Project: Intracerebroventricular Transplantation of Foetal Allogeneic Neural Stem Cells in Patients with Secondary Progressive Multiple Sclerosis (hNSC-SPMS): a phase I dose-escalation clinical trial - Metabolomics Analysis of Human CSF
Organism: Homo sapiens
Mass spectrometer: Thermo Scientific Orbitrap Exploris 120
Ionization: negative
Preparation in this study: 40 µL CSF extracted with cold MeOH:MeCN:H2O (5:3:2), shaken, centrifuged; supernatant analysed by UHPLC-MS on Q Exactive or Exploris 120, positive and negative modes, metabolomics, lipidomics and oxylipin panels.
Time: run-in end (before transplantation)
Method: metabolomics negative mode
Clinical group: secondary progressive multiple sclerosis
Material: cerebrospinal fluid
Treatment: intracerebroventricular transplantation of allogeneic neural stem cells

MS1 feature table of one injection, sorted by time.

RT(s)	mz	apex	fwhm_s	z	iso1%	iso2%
43	668.9577	3.1e5	4	-	-	-
43	667.9435	2.7e5	7	-	-	-
43	562.9938	2.6e5	6	-	-	-
43	912.9514	2.5e5	6	-	-	-
43	124.0016	2.4e5	7	-	-	-
43	658.9759	2.4e5	6	-	-	-
43	635.0150	2.3e5	3	-	-	-
43	510.9800	2.1e5	2	-	-	-
43	846.9787	1.8e5	2	-	-	-
43	640.9641	4.8e5	7	-	-	-
43	476.9574	3.0e5	6	-	-	-
43	386.9429	2.5e5	4	-	-	-
43	544.9444	2.0e5	2	-	-	-
43	587.9815	1.6e5	3	-	-	-
44	370.9924	6.8e5	3	-	-	-
44	706.9347	5.9e5	6	-	-	-
44	288.9894	5.8e5	4	-	-	-
44	504.9518	5.1e5	7	-	-	-
44	234.9811	4.9e5	6	-	-	-
44	300.9530	4.3e5	9	-	-	-
44	604.9354	4.2e5	2	-	-	-
44	467.0112	4.0e5	5	-	-	-
44	543.9380	3.3e5	4	-	-	-
44	734.9289	3.1e5	5	-	-	-
44	340.9454	3.1e5	6	-	-	-
44	652.9267	3.0e5	6	-	-	-
44	572.9756	3.0e5	3	-	-	-
44	221.0019	3.0e5	4	-	-	-
44	633.9559	2.9e5	6	-	-	-
44	696.9318	2.9e5	6	-	-	-
44	816.9321	2.8e5	4	-	-	-
44	428.9770	2.7e5	7	-	-	-
44	496.0096	2.6e5	7	-	-	-
44	596.9200	2.6e5	6	-	-	-
44	619.4524	2.2e5	5	-	-	-
44	549.0145	2.1e5	4	-	-	-
44	548.9780	1.5e5	3	-	-	-
44	354.9611	1.2e6	8	-	-	-
44	638.9471	1.1e6	6	-	-	-
44	385.0081	1.1e6	5	-	-	-
44	748.9452	6.8e5	7	-	-	-
44	264.0159	4.8e5	6	-	-	-
44	164.9781	4.7e5	9	-	-	-
44	422.9486	3.7e5	8	-	-	-
44	414.0065	3.5e5	7	-	-	-
44	678.9229	3.4e5	6	-	-	-
44	601.9745	2.0e5	4	-	-	-
44	669.8977	1.9e5	6	-	-	-
44	220.9446	1.6e5	1	-	-	-
44	91.0221	8.8e5	5	-	-	-
44	624.9318	6.5e5	7	-	-	-
44	610.9352	5.6e5	5	-	-	-
44	504.9709	4.5e5	6	-	-	-
44	908.9179	4.0e5	6	-	-	-
44	600.4644	2.8e5	2	-	-	-
44	640.4581	2.7e5	6	-	-	-
44	672.9705	2.7e5	7	-	-	-
44	408.9693	2.6e5	5	-	-	-
44	326.9663	2.5e5	4	-	-	-
44	490.9724	2.5e5	5	-	-	-
44	734.9477	2.4e5	6	-	-	-
44	525.0165	1.9e5	3	-	-	-
44	712.9842	1.8e5	4	-	-	-
44	542.9287	4.9e5	7	-	-	-
44	528.9323	4.3e5	6	-	-	-
44	152.9781	4.1e5	5	-	-	-
44	585.9450	3.1e5	5	-	-	-
44	563.9341	2.9e5	5	-	-	-
44	739.9205	2.3e5	5	-	-	-
44	596.9365	2.0e5	4	-	-	-
44	806.9193	1.8e5	1	-	-	-
44	604.4292	1.7e5	1	-	-	-
44	926.8823	1.5e5	3	-	-	-
44	508.9385	1.5e5	3	-	-	-
45	599.9621	8.3e5	6	-	-	-
45	570.9416	6.7e5	6	-	-	-
45	690.9033	5.9e5	7	-	-	-
45	652.9443	5.6e5	6	-	-	-
45	218.9499	4.2e5	4	-	-	-
45	580.9053	3.9e5	6	-	-	-
45	592.9547	3.5e5	6	-	-	-
45	894.9015	3.3e5	6	-	-	-
45	676.9058	3.1e5	6	-	-	-
45	574.9074	3.0e5	3	-	-	-
45	654.9211	2.6e5	7	-	-	-
45	658.9553	2.0e5	3	-	-	-
45	749.9471	1.9e5	6	-	-	-
45	840.8926	1.9e5	2	-	-	-
45	244.9631	1.9e5	4	-	-	-
45	494.9951	1.5e5	5	-	-	-
45	741.9560	1.4e5	2	-	-	-
45	346.0189	8.3e5	7	-	-	-
45	502.9361	6.5e5	8	-	-	-
45	662.9085	5.7e5	6	-	-	-
45	442.9927	4.7e5	7	-	-	-
45	329.9877	4.7e5	7	-	-	-
45	320.9971	3.8e5	7	-	-	-
45	730.8962	3.0e5	6	-	-	-
45	524.9956	3.0e5	7	-	-	-
45	397.9751	2.9e5	7	-	-	-
45	578.4511	2.7e5	5	-	-	-
45	642.9122	2.7e5	6	-	-	-
45	649.9020	2.3e5	5	-	-	-
45	452.9382	1.9e5	7	-	-	-
45	287.9771	1.8e5	2	-	-	-
45	248.9395	1.7e5	4	-	-	-
45	584.9392	1.1e6	7	-	-	-
45	720.9502	9.1e5	6	-	-	-
45	762.9608	9.0e5	6	1	28	-
45	428.0220	7.0e5	8	-	-	-
45	868.9251	6.5e5	6	-	-	-
45	744.9117	6.3e5	6	1	70	-
45	550.9456	6.3e5	6	1	51	-
45	685.9307	5.1e5	5	-	-	-
45	536.9479	4.9e5	6	-	-	-
45	569.9339	4.8e5	6	-	-	-
45	663.9178	4.4e5	5	-	-	-
45	637.9213	3.4e5	6	-	-	-
45	100.0097	2.9e5	6	-	-	-
45	796.8678	2.9e5	5	-	-	-
45	581.9143	2.8e5	5	-	-	-
45	451.9833	2.7e5	7	-	-	-
45	750.8932	2.3e5	5	-	-	-
45	693.4400	2.3e5	4	-	-	-
45	490.9554	1.8e5	2	-	-	-
45	488.9385	1.8e5	2	-	-	-
45	760.9252	1.6e5	3	-	-	-
45	565.9399	1.4e5	2	-	-	-
45	786.9221	9.8e5	6	-	-	-
45	556.9442	8.9e5	7	-	-	-
45	557.9536	8.1e5	5	-	-	-
45	802.9535	7.2e5	6	1	29	-
45	100.9857	6.8e5	5	-	-	-
45	586.9743	6.4e5	6	-	-	-
45	411.9908	6.4e5	7	1	19	-
45	671.9330	6.1e5	5	-	-	-
45	659.9522	6.1e5	6	-	-	-
45	545.9727	6.0e5	6	-	-	-
45	826.9150	5.7e5	6	-	-	-
45	693.9458	5.7e5	6	-	-	-
45	493.9939	5.6e5	7	-	-	-
45	644.9286	5.4e5	6	-	-	-
45	854.9093	5.3e5	6	-	-	-
45	844.9639	5.1e5	6	-	-	-
45	788.9377	4.4e5	6	-	-	-
45	884.9565	4.4e5	6	-	-	-
45	746.9284	4.0e5	5	-	-	-
45	733.9397	3.8e5	6	-	-	-
45	697.9116	3.5e5	6	-	-	-
45	615.9080	3.5e5	6	-	-	-
45	724.9153	3.5e5	5	-	-	-
45	767.9336	3.2e5	6	-	-	-
45	768.8729	2.8e5	6	1	69	-
45	531.9569	2.5e5	4	-	-	-
45	688.9732	2.5e5	3	-	-	-
45	559.4628	2.3e5	5	-	-	-
45	648.9506	2.2e5	4	-	-	-
45	775.9492	1.8e5	2	-	-	-
45	842.8885	1.5e5	6	-	-	-
45	539.4667	1.4e5	3	-	-	-
46	591.9472	8.5e5	6	-	-	-
46	611.9430	8.0e5	6	-	-	-
46	579.9666	7.6e5	6	-	-	-
46	618.9508	7.2e5	5	-	-	-
46	562.9255	4.4e5	4	-	-	-
46	509.9438	4.2e5	6	1	39	-
46	812.8992	3.6e5	6	1	51	-
46	483.9658	3.5e5	4	-	-	-
46	757.9014	2.9e5	5	-	-	-
46	657.9173	2.9e5	6	-	-	-
46	495.9463	2.9e5	4	-	-	-
46	346.9738	2.8e5	8	-	-	-
46	592.4488	2.7e5	5	-	-	-
46	599.9341	2.6e5	5	-	-	-
46	633.4504	2.6e5	3	-	-	-
46	534.9412	2.6e5	7	-	-	-
46	607.4718	2.5e5	6	-	-	-
46	798.9022	2.5e5	5	-	-	-
46	926.9665	2.5e5	6	-	-	-
46	802.8962	2.4e5	5	-	-	-
46	709.8922	2.4e5	6	-	-	-
46	736.8959	2.2e5	4	-	-	-
46	648.8930	2.2e5	7	-	-	-
46	681.4595	2.0e5	3	-	-	-
46	710.8994	1.8e5	4	-	-	-
46	643.9845	1.6e5	3	-	-	-
46	471.0342	1.5e5	4	-	-	-
46	510.9800	1.5e5	4	-	-	-
46	623.9234	5.9e5	5	-	-	-
46	627.9757	5.1e5	6	-	-	-
46	603.9277	4.9e5	6	-	-	-
46	892.8869	4.0e5	5	-	-	-
46	497.9631	3.6e5	6	-	-	-
46	529.9403	3.2e5	6	-	-	-
46	758.9092	2.8e5	4	-	-	-
46	686.9381	2.8e5	6	-	-	-
46	706.4284	2.5e5	4	-	-	-
46	606.9412	2.5e5	4	-	-	-
46	479.9782	2.5e5	8	-	-	-
46	551.4470	2.4e5	5	-	-	-
46	878.8704	2.4e5	6	-	-	-
46	693.9180	2.2e5	4	-	-	-
46	770.8893	2.1e5	5	-	-	-
46	731.9043	2.0e5	5	-	-	-
46	507.9271	2.0e5	5	-	-	-
46	751.9009	2.0e5	3	-	-	-
46	713.4364	1.9e5	3	-	-	-
46	712.9630	1.8e5	7	-	-	-
46	582.9223	3.5e5	6	-	-	-
46	630.9595	3.3e5	7	-	-	-
46	683.9135	3.2e5	5	-	-	-
46	614.9287	3.2e5	6	-	-	-
46	820.9157	2.5e5	5	-	-	-
46	794.9382	2.5e5	3	-	-	-
46	811.8895	2.3e5	5	-	-	-
46	594.9898	1.8e5	5	-	-	-
46	487.9308	1.8e5	2	-	-	-
46	558.9322	1.7e5	4	-	-	-
46	679.9205	1.6e5	4	-	-	-
46	932.8791	1.6e5	4	-	-	-
47	548.9287	3.5e5	5	-	-	-
47	779.9145	2.6e5	6	-	-	-
47	521.9243	2.4e5	6	-	-	-
47	827.9214	2.4e5	5	-	-	-
47	558.4550	2.4e5	4	-	-	-
47	851.8830	2.3e5	2	-	-	-
47	652.4385	2.3e5	2	-	-	-
47	774.9419	2.3e5	5	-	-	-
47	861.9175	2.2e5	4	-	-	-
47	688.8862	1.9e5	3	-	-	-
47	618.9342	1.3e5	2	-	-	-
47	666.9423	9.9e5	6	-	-	-
47	608.9005	4.6e5	7	-	-	-
47	594.9027	1.8e5	4	-	-	-
47	578.9287	1.7e5	5	-	-	-
47	429.0232	1.7e5	3	-	-	-
47	592.9260	1.6e5	3	-	-	-
47	426.9823	1.5e5	3	-	-	-
47	924.8917	1.3e5	2	-	-	-
47	704.9191	1.2e6	6	-	-	-
47	622.9161	9.9e5	6	-	-	-
47	182.9887	8.4e5	10	-	-	-
47	558.9610	7.6e5	6	-	-	-
47	639.9565	6.7e5	6	-	-	-
47	651.9372	6.1e5	6	-	-	-
47	606.9705	5.7e5	6	-	-	-
47	620.9676	5.6e5	6	-	-	-
47	664.9254	5.5e5	4	-	-	-
47	590.9677	5.5e5	7	-	-	-
47	692.9382	5.4e5	6	-	-	-
47	630.9316	5.1e5	5	-	-	-
47	524.9675	4.9e5	2	-	-	-
47	589.9301	4.4e5	3	-	-	-
47	778.9920	4.3e5	6	-	-	-
47	700.9538	3.9e5	5	-	-	-
47	656.9102	3.5e5	6	-	-	-
47	278.9865	3.4e5	7	-	-	-
47	645.9365	3.4e5	6	-	-	-
47	717.9072	3.3e5	5	-	-	-
47	950.9278	3.3e5	6	-	-	-
47	494.9488	3.1e5	8	-	-	-
47	701.9335	3.0e5	4	-	-	-
47	607.9496	3.0e5	6	-	-	-
47	599.4565	2.8e5	6	-	-	-
47	612.4447	2.7e5	4	-	-	-
47	850.8757	2.6e5	6	-	-	-
47	839.9042	2.3e5	4	-	-	-
47	347.0199	2.2e5	7	-	-	-
47	852.8918	2.2e5	5	-	-	-
47	736.9239	2.2e5	6	-	-	-
47	573.9560	2.0e5	5	-	-	-
47	760.8853	2.0e5	5	-	-	-
47	580.4679	2.0e5	4	-	-	-
47	818.9273	1.9e5	4	-	-	-
47	734.4420	1.9e5	2	-	-	-
47	695.8942	1.8e5	6	-	-	-
47	386.9429	1.8e5	2	-	-	-
47	638.8900	1.8e5	4	-	-	-
47	697.9927	1.5e5	3	-	-	-
47	815.9430	1.5e5	3	-	-	-
47	225.0243	1.4e5	2	-	-	-
47	524.9382	1.1e5	2	-	-	-
47	565.9689	7.7e5	5	-	-	-
47	577.9494	5.9e5	6	-	-	-
47	646.8774	3.7e5	7	-	-	-
47	787.9284	3.3e5	5	-	-	-
47	572.9587	3.3e5	6	-	-	-
47	635.9044	3.1e5	5	-	-	-
47	721.9579	3.0e5	6	-	-	-
47	619.9300	2.6e5	4	-	-	-
47	936.9124	2.5e5	7	-	-	-
47	668.9773	2.5e5	6	-	-	-
47	566.4704	2.4e5	5	-	-	-
47	616.9162	2.4e5	4	-	-	-
47	587.4762	2.4e5	6	-	-	-
47	832.8971	2.2e5	4	-	-	-
47	640.9354	2.1e5	5	-	-	-
47	716.8995	2.0e5	5	-	-	-
47	621.4696	1.9e5	3	-	-	-
47	575.9144	1.8e5	4	-	-	-
47	806.9869	1.7e5	2	-	-	-
47	682.9164	1.7e5	5	-	-	-
47	860.9944	1.6e5	3	-	-	-
47	789.9441	1.5e5	2	-	-	-
47	884.8991	1.3e5	2	-	-	-
48	632.9488	6.7e5	6	-	-	-
48	673.9501	6.6e5	2	-	-	-
48	772.9067	4.8e5	6	1	40	-
48	810.8835	4.7e5	6	-	-	-
48	738.9130	4.3e5	6	-	-	-
48	728.8802	3.8e5	6	1	40	-
48	726.9320	3.6e5	6	-	-	-
48	712.9346	3.5e5	5	-	-	-
48	510.0251	3.4e5	7	-	-	-
48	870.9410	3.3e5	6	-	-	-
48	626.9372	2.9e5	2	-	-	-
48	660.9311	2.7e5	5	-	-	-
48	753.9364	2.7e5	5	-	-	-
48	765.9173	2.6e5	5	-	-	-
48	565.9403	2.2e5	2	-	-	-
48	688.9731	2.0e5	1	-	-	-
48	611.4370	1.9e5	3	-	-	-
48	777.8972	1.9e5	4	-	-	-
48	686.4325	1.9e5	3	-	-	-
48	844.8776	1.8e5	5	-	-	-
48	611.9147	1.7e5	6	-	-	-
48	825.8886	1.5e5	3	-	-	-
48	618.9226	1.4e5	2	-	-	-
48	634.0386	1.4e5	1	-	-	-
48	552.9906	1.3e5	1	-	-	-
48	403.0001	5.7e5	7	-	-	-
48	508.9645	5.2e5	7	-	-	-
48	538.9647	4.9e5	6	-	-	-
48	705.9258	4.9e5	6	-	-	-
48	485.0032	4.3e5	4	-	-	-
48	625.9409	4.2e5	6	-	-	-
48	661.9697	3.8e5	6	-	-	-
48	470.9875	2.9e5	4	-	-	-
48	791.8947	2.8e5	5	-	-	-
48	707.9424	2.6e5	6	-	-	-
48	567.0061	2.5e5	4	-	-	-
48	780.9204	2.2e5	2	-	-	-
48	560.9090	2.0e5	2	-	-	-
48	594.9610	2.0e5	3	-	-	-
48	227.1013	1.9e5	3	-	-	-
48	705.4211	1.9e5	2	-	-	-
48	713.9140	1.8e5	2	-	-	-
48	760.9264	1.8e5	2	-	-	-
48	755.9531	1.8e5	5	-	-	-
48	739.4147	1.7e5	2	-	-	-
48	548.9569	4.3e5	7	-	-	-
48	647.9715	4.0e5	6	-	-	-
48	576.9519	3.3e5	7	-	-	-
48	647.9433	2.8e5	3	-	-	-
48	659.9239	2.3e5	4	-	-	-
48	708.9409	2.3e5	3	-	-	-
48	688.9447	2.0e5	1	-	-	-
48	538.0203	1.9e5	4	-	-	-
48	672.9122	1.7e5	2	-	-	-
48	653.4466	1.6e5	2	-	-	-
48	255.1075	1.1e5	2	-	-	-
48	360.9895	5.6e5	7	-	-	-
48	466.9539	3.7e5	7	-	-	-
48	916.8481	1.5e5	3	-	-	-
48	664.8968	1.3e5	1	-	-	-
48	647.8837	1.1e5	1	-	-	-
49	426.9613	5.2e5	6	-	-	-
49	156.9909	4.3e5	9	-	-	-
49	572.9180	2.2e5	7	-	-	-
49	720.8928	1.9e5	2	-	-	-
49	330.9426	1.9e5	4	-	-	-
49	142.9752	1.8e5	3	-	-	-
49	437.9677	1.1e5	1	-	-	-
49	384.9508	2.9e5	7	-	-	-
49	686.8694	2.6e5	6	-	-	-
49	532.9256	2.6e5	6	-	-	-
49	600.9132	1.5e5	2	-	-	-
49	672.8547	1.2e5	2	-	-	-
49	662.8507	1.1e5	2	-	-	-
49	553.9010	7.4e4	1	-	-	-
49	434.9486	1.1e6	8	-	-	-
49	474.9411	7.5e5	7	-	-	-
49	420.9329	7.2e5	2	-	-	-
49	540.9129	6.0e5	7	-	-	-
49	215.0328	5.6e5	1	-	-	-
49	262.9551	4.9e5	8	-	-	-
49	564.8742	4.1e5	2	-	-	-
49	460.9255	4.0e5	2	-	-	-
49	526.8973	3.5e5	2	-	-	-
49	173.1044	3.1e5	5	-	-	-
49	604.8667	3.0e5	2	-	-	-
49	670.8386	2.7e5	2	-	-	-
49	94.9806	2.3e5	4	-	-	-
49	632.8616	2.2e5	2	-	-	-
49	173.0091	2.1e5	1	-	-	-
49	566.8900	2.0e5	2	-	-	-
49	518.9101	2.0e5	1	-	-	-
49	406.9172	2.0e5	2	-	-	-
49	710.8308	1.8e5	1	-	-	-
49	550.8584	1.7e5	2	-	-	-
